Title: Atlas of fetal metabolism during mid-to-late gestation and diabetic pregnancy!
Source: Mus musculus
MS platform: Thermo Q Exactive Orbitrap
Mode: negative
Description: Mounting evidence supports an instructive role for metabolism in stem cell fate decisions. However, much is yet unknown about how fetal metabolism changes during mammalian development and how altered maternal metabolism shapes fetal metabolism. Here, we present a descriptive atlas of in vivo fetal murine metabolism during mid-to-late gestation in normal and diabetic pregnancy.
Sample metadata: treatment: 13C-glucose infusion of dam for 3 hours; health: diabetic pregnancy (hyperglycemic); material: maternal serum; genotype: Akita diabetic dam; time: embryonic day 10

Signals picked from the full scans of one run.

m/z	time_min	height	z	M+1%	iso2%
184.9885	22.93	3.2e4	-	-	-
276.1958	22.93	2.5e4	-	-	-
235.1326	22.93	2.3e4	-	-	-
253.1435	22.93	2.2e4	-	-	-
361.2586	22.93	2.1e4	-	-	-
291.1991	22.93	2.0e4	-	-	-
277.1834	22.93	1.9e4	-	-	-
420.8517	22.93	1.9e4	-	-	-
299.2580	22.93	1.6e4	-	-	-
305.2144	22.93	1.6e4	-	-	-
257.2385	22.93	1.5e4	-	-	-
189.1302	22.99	5.9e4	-	-	-
490.8719	22.99	4.0e4	-	-	-
184.9511	22.99	2.8e4	-	-	-
488.8750	22.99	1.9e4	-	-	-
207.1377	22.99	1.8e4	-	-	-
148.9508	22.99	1.7e4	-	-	-
494.8659	22.99	1.6e4	-	-	-
236.1644	22.99	1.5e4	-	-	-
235.1803	23.04	9.5e4	1	13	-
232.9234	23.04	9.0e4	-	-	-
173.9560	23.04	7.4e4	-	-	-
174.9531	23.04	4.7e4	-	-	-
492.8695	23.04	3.3e4	-	-	-
94.9688	23.04	3.1e4	-	-	-
247.1804	23.04	2.5e4	-	-	-
133.0641	23.04	2.4e4	-	-	-
310.9009	23.04	2.2e4	-	-	-
160.0750	23.04	2.2e4	-	-	-
278.1863	23.04	2.2e4	-	-	-
484.8771	23.04	2.1e4	-	-	-
226.1799	23.04	1.9e4	-	-	-
101.0592	23.09	3.9e5	-	-	-
233.1898	23.09	3.8e4	-	-	-
398.8710	23.09	2.7e4	-	-	-
208.9333	23.09	2.3e4	-	-	-
167.1174	23.09	2.2e4	-	-	-
436.8553	23.09	1.7e4	-	-	-
219.1385	23.09	1.5e4	-	-	-
194.9044	23.15	4.9e4	-	-	-
248.9721	23.15	4.0e4	-	-	-
182.9454	23.15	4.0e4	-	-	-
185.0265	23.15	3.4e4	-	-	-
95.0038	23.15	2.8e4	-	-	-
163.1111	23.15	2.1e4	-	-	-
94.9756	23.15	1.7e4	-	-	-
219.2089	23.15	1.5e4	-	-	-
191.0182	23.21	2.0e5	1	21	11
235.9523	23.21	5.8e4	-	-	-
313.9297	23.21	1.6e4	-	-	-
182.9560	23.27	9.5e4	-	-	-
182.9544	23.27	8.7e4	-	-	-
120.0438	23.27	3.8e4	-	-	-
184.9528	23.27	2.6e4	-	-	-
315.0401	23.27	1.9e4	-	-	-
166.0292	23.27	1.9e4	-	-	-
329.0291	23.27	1.7e4	-	-	-
94.9914	23.33	2.3e5	-	-	-
184.9524	23.33	3.0e4	-	-	-
164.0098	23.33	1.6e4	-	-	-
411.0879	23.39	5.9e4	1	20	-
336.8970	23.45	9.2e4	1	26	16
343.0619	23.45	4.6e4	-	-	-
182.9374	23.50	1.2e5	-	-	-
182.8979	23.50	9.2e4	-	-	-
184.8929	23.50	3.0e4	-	-	-
414.8737	23.50	1.6e4	-	-	-
182.9903	23.56	1.4e5	-	-	-
343.9932	23.56	1.3e5	1	11	-
291.0822	23.56	5.0e4	-	-	-
94.9541	23.56	2.7e4	-	-	-
184.9664	23.63	6.3e4	-	-	-
94.9886	23.63	4.1e4	-	-	-
184.9306	23.63	4.0e4	-	-	-
166.0756	23.63	2.6e4	-	-	-
184.9364	23.63	2.3e4	-	-	-
94.9820	23.63	2.2e4	-	-	-
94.9689	23.68	3.9e4	-	-	-
137.9389	23.74	8.8e4	-	-	-
114.9346	23.74	5.7e4	-	-	-
135.9434	23.80	2.3e5	-	-	-
183.0265	23.80	8.4e4	-	-	-
344.0042	23.80	3.5e4	-	-	-
96.9832	23.80	2.7e4	-	-	-
79.9554	23.80	2.1e4	-	-	-
137.0259	23.86	3.1e4	-	-	-
335.9006	23.86	2.5e4	-	-	-
116.9328	23.92	2.9e4	-	-	-
169.0855	23.98	1.6e4	-	-	-
182.9810	24.04	2.6e4	-	-	-
184.9851	24.10	3.7e4	-	-	-
182.9786	24.10	3.5e4	-	-	-
440.8703	24.10	2.5e4	1	36	-
171.4975	24.10	2.5e4	2	35	-
94.9820	24.16	1.8e4	-	-	-
167.0522	24.22	2.0e4	-	-	-
184.9515	24.28	3.1e4	-	-	-
182.9373	24.34	1.3e5	-	-	-
94.9544	24.34	2.5e4	-	-	-
182.9905	24.40	1.3e5	-	-	-
182.9299	24.40	5.5e4	-	-	-
184.9513	24.46	3.1e4	-	-	-
183.0287	24.58	1.1e5	-	-	-
185.0263	24.58	3.7e4	-	-	-
95.0033	24.58	2.7e4	-	-	-
379.9073	24.64	2.2e4	-	-	-
182.8981	24.76	8.8e4	-	-	-
182.9815	24.76	2.6e4	-	-	-
185.0285	24.82	2.2e4	-	-	-
184.9878	24.88	4.5e4	-	-	-
182.9456	24.88	3.7e4	-	-	-
277.9302	24.94	2.5e4	-	-	-
95.0042	24.94	2.1e4	-	-	-
182.8957	25.06	1.2e5	-	-	-
184.9664	25.06	7.1e4	-	-	-
184.8916	25.06	3.7e4	-	-	-
184.9308	25.12	4.5e4	-	-	-
182.9938	25.12	3.9e4	-	-	-
94.9914	25.18	3.5e4	-	-	-
183.0276	25.25	1.0e5	-	-	-
182.9541	25.31	8.5e4	-	-	-
166.0453	25.36	1.7e4	-	-	-
182.9350	25.43	1.5e5	-	-	-
184.9327	25.43	4.8e4	-	-	-
166.0290	25.43	2.9e4	-	-	-
94.9688	25.43	2.8e4	-	-	-
101.0592	25.48	4.6e5	-	-	-
106.0394	25.60	1.7e4	-	-	-
182.9792	25.66	4.4e4	-	-	-
182.9418	25.66	2.1e4	-	-	-
182.8984	25.72	9.2e4	-	-	-
182.9301	25.84	5.1e4	-	-	-
183.0275	25.90	1.2e5	-	-	-
182.8949	25.90	6.8e4	-	-	-
166.1095	25.90	2.3e4	-	-	-
182.9371	25.95	1.4e5	-	-	-
79.9554	25.95	2.6e4	-	-	-
182.9548	26.01	8.8e4	-	-	-
184.9675	26.01	5.5e4	-	-	-
166.0453	26.01	1.9e4	-	-	-
184.9510	26.13	3.1e4	-	-	-
184.9339	26.25	4.0e4	-	-	-
166.0773	26.25	2.3e4	-	-	-
182.9905	26.36	1.3e5	-	-	-
183.0297	26.36	8.8e4	-	-	-
184.9876	26.36	4.8e4	-	-	-
182.9815	26.42	4.1e4	-	-	-
182.9476	26.42	3.2e4	-	-	-
182.9447	26.48	3.9e4	-	-	-
182.9877	26.54	1.2e5	-	-	-
184.9859	26.66	4.7e4	-	-	-
166.0756	26.66	3.0e4	-	-	-
166.0456	26.66	1.9e4	-	-	-
167.0522	26.89	2.0e4	-	-	-
166.0761	27.01	3.2e4	-	-	-
182.9300	27.06	6.3e4	-	-	-
182.9420	27.12	1.6e4	-	-	-
182.9265	27.36	1.5e4	-	-	-
182.8971	27.42	1.1e5	-	-	-
94.9913	27.42	2.4e4	-	-	-
165.9974	27.59	2.1e4	-	-	-
184.9312	27.64	4.7e4	-	-	-
182.8986	27.82	9.1e4	-	-	-
